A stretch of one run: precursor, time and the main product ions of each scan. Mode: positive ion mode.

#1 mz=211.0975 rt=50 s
105.031 34
123.029 24
125.053 11
149.040 25
149.063 100
195.100 14

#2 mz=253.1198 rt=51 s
97.067 9
121.043 11
139.035 8
139.056 3
174.032 4
178.042 7
197.013 7
206.111 8
207.064 5
208.127 8
212.027 7
217.059 5
217.093 6
235.085 7
235.163 9
237.101 7
238.092 5
253.117 100

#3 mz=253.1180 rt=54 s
139.051 10
156.134 6
175.080 2
230.959 12
253.118 100

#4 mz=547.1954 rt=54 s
182.968 4
233.082 22
244.870 2
255.973 5
303.070 4
337.034 3
337.108 100
338.103 27
339.067 5
339.115 13
340.103 8
387.064 6
410.071 3
514.219 3
519.004 7
531.098 3
531.177 2

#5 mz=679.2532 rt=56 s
337.104 49
338.088 9
339.109 4
364.719 2
365.136 100
366.040 4
366.140 13
366.190 3
373.051 5
374.062 5
392.911 4
397.943 4
483.843 5
486.084 6

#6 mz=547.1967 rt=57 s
157.078 8
191.060 7
205.012 4
233.078 4
234.006 5
335.146 6
336.809 4
336.988 5
337.013 4
337.054 10
337.106 100
338.097 14
338.132 8
339.103 6
354.214 6
388.889 3
510.049 7
511.045 11

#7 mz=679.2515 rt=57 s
80.989 7
337.067 16
337.103 67
337.375 3
338.090 7
338.123 9
365.019 8
365.128 100
365.938 2
366.055 3
366.094 4
366.143 14
637.925 4

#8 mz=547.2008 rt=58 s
215.034 11
233.078 17
283.027 10
288.101 9
337.031 17
337.103 100
337.956 7
338.101 30
340.087 9
365.144 9
396.128 7
398.997 9
399.058 7
489.236 11
503.237 9
525.182 7

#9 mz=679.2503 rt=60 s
163.078 4
211.054 5
297.083 5
336.163 5
337.107 44
337.952 4
338.078 5
338.109 14
365.071 7
365.139 100
366.099 9
366.141 16
370.742 3
398.204 4
407.065 4

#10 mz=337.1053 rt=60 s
337.106 100
337.373 1

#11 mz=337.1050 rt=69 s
246.116 1
337.105 100

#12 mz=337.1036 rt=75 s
91.873 7
337.100 100

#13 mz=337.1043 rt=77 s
110.110 18
337.108 100

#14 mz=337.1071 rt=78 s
152.088 5
337.111 100

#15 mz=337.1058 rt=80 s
337.061 17
337.100 100

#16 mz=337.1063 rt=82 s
276.963 3
337.106 100

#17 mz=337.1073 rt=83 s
128.989 85
193.128 100
335.196 71

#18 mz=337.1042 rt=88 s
321.191 10
337.106 100

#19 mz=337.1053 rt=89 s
337.028 21
337.062 13
337.102 100

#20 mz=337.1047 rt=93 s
336.990 5
337.058 21
337.106 100
337.218 4

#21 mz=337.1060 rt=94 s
249.155 6
337.105 100

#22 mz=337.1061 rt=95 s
337.064 35
337.106 100

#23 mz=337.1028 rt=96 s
226.085 7
337.104 100

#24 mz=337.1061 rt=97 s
337.100 100
337.307 3

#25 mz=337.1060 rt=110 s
336.146 3
337.016 6
337.052 9
337.106 100
337.169 2

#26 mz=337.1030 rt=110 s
96.657 2
337.100 100

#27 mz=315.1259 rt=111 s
105.035 19
105.166 4
149.063 100
313.068 13

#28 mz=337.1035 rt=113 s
151.075 5
337.106 100

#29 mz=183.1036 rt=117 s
99.115 5
137.076 17
137.093 13
147.077 16
165.072 15
165.092 39
166.108 4
183.103 100

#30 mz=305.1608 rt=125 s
114.124 70
137.059 66
138.054 52
145.072 100
145.092 83
225.060 58
233.044 79
277.020 54
279.818 17

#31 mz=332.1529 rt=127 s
105.036 5
106.025 15
149.019 18
149.063 100
150.066 16
168.075 8
189.077 3
243.099 5
277.096 12
295.152 4
296.196 8
312.993 7
315.113 9

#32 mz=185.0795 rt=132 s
153.056 100
154.056 63
181.032 94

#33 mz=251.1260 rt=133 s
117.090 14
161.056 14
251.125 100

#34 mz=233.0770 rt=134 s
232.038 10
232.138 14
233.039 23
233.079 100

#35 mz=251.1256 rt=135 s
161.087 11
248.944 4
251.129 100

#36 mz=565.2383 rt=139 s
167.066 7
181.072 8
240.941 6
251.053 4
251.124 100
252.122 22
253.102 5
253.127 11
255.119 6
261.120 5
280.131 10
281.139 7
326.168 5
337.098 22
369.054 6
369.182 6
503.301 6
505.249 6

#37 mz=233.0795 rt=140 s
233.025 15
233.080 100
233.143 4

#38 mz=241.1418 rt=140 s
95.071 13
176.084 23
181.076 8
206.148 15
224.099 8
224.152 13
225.132 15
241.142 100

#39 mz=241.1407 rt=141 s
132.103 12
163.114 10
181.106 7
181.166 13
225.119 14
241.141 100

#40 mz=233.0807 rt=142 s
215.020 100

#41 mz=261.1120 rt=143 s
119.094 83
179.108 72
242.177 80
245.137 100

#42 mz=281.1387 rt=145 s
97.043 41
97.106 47
107.082 41
122.036 44
139.057 100
151.115 59
156.012 39
165.070 36
165.153 33
170.042 39
205.041 35
244.104 46
245.216 37
263.082 31
265.150 86
265.253 45
279.034 41
279.078 86

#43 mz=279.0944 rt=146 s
108.046 15
124.077 31
173.088 20
191.071 19
204.020 19
204.044 57
205.040 10
225.130 11
232.155 13
233.047 18
243.124 15
279.093 100

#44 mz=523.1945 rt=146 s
130.102 23
184.077 23
247.917 16
260.822 19
261.115 24
271.096 14
283.148 13
297.111 13
303.116 13
321.863 16
337.043 15
337.101 100
338.116 28
340.083 13
387.080 14
391.103 13
456.178 15
480.239 12

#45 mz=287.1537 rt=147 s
109.080 11
144.069 26
167.072 59
172.024 26
172.054 25
173.146 5
179.063 24
195.105 14
196.102 14
197.001 15
199.072 22
209.156 20
213.115 100
214.117 27
267.166 21
270.155 16
287.156 29

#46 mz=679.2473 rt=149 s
300.004 10
318.193 7
337.106 100
337.236 8
338.107 13
339.016 9
341.191 8
361.117 7
365.062 18
365.137 97
366.143 32
367.138 8
419.168 13
425.095 7
507.118 8
530.196 9
643.204 7
677.241 14

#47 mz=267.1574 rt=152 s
98.065 11
139.070 4
165.058 8
195.090 14
245.045 13
249.101 12
251.095 10
267.154 100

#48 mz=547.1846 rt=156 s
191.068 13
207.046 11
253.130 12
257.031 10
261.117 13
267.150 9
269.169 13
279.083 8
281.148 12
297.164 9
337.098 100
338.111 17
339.073 10
339.102 8
340.925 10
353.126 11
365.143 9
507.127 11

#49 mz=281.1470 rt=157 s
122.016 7
139.031 4
139.054 10
149.133 3
177.062 4
194.117 3
195.174 7
223.139 6
224.095 4
253.065 5
265.147 2
281.148 100

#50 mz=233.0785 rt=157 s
105.029 8
143.018 13
233.082 100

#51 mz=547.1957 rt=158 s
139.042 11
161.061 8
168.098 9
181.054 10
182.977 13
205.052 9
226.121 9
233.086 16
252.123 8
261.099 9
274.084 8
283.151 13
323.044 9
337.041 12
337.099 100
338.104 36
374.974 11
545.148 9

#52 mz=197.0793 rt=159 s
85.068 20
171.091 16
197.081 100

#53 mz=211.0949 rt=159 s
105.035 21
149.028 5
149.062 21
151.113 9
164.142 32
165.984 20
193.159 10
194.110 14
211.092 100

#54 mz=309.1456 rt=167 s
115.073 8
139.053 7
180.927 3
201.113 11
209.111 10
211.082 7
248.149 8
290.149 4
307.035 7
307.153 15
309.142 100

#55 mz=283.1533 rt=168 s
112.021 44
114.098 59
123.040 71
123.064 50
137.092 53
143.102 46
172.128 65
183.044 37
184.072 37
191.096 46
203.059 47
219.133 44
225.110 100
247.122 36
247.147 64
265.139 52
266.261 38
281.137 63

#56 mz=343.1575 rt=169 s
106.038 6
147.034 10
163.075 100
164.049 7
164.083 18
166.052 6
169.085 12
181.023 12
181.052 31
183.055 8
185.164 11
205.056 12
238.093 13
283.028 10
291.108 9
317.135 13
334.096 10
343.153 10

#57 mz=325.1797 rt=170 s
139.047 23
142.041 7
171.113 5
175.076 12
263.074 6
265.252 5
266.252 7
295.094 6
295.168 9
305.127 6
309.159 8
323.077 4
323.123 7
323.151 12
325.179 100

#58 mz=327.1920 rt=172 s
95.096 9
127.090 6
139.054 17
140.053 7
155.031 9
155.179 9
158.091 7
219.008 7
221.986 8
227.146 8
244.109 10
270.167 7
286.296 7
295.155 6
307.149 7
325.128 8
325.175 46
327.190 100

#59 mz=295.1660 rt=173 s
95.085 1
97.065 1
121.030 2
139.052 11
139.103 1
140.055 1
157.054 1
160.040 1
165.033 1
182.109 1
189.100 1
199.172 1
212.194 1
227.012 1
272.010 1
293.112 1
293.145 1
295.164 100

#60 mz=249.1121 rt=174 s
91.053 18
99.044 15
99.074 14
106.036 12
141.070 9
147.045 10
160.055 19
161.044 13
184.075 18
187.071 19
187.111 15
189.038 12
213.132 10
216.069 11
242.946 11
249.114 100

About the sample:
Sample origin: Homo sapiens
Acquired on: maXis
This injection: method: reverse phase C18, positive ESI, maXis II; extract: 80% methanol; treatment: decomposition of donor body outdoors; material: skin swab; clinical group: deceased
Study: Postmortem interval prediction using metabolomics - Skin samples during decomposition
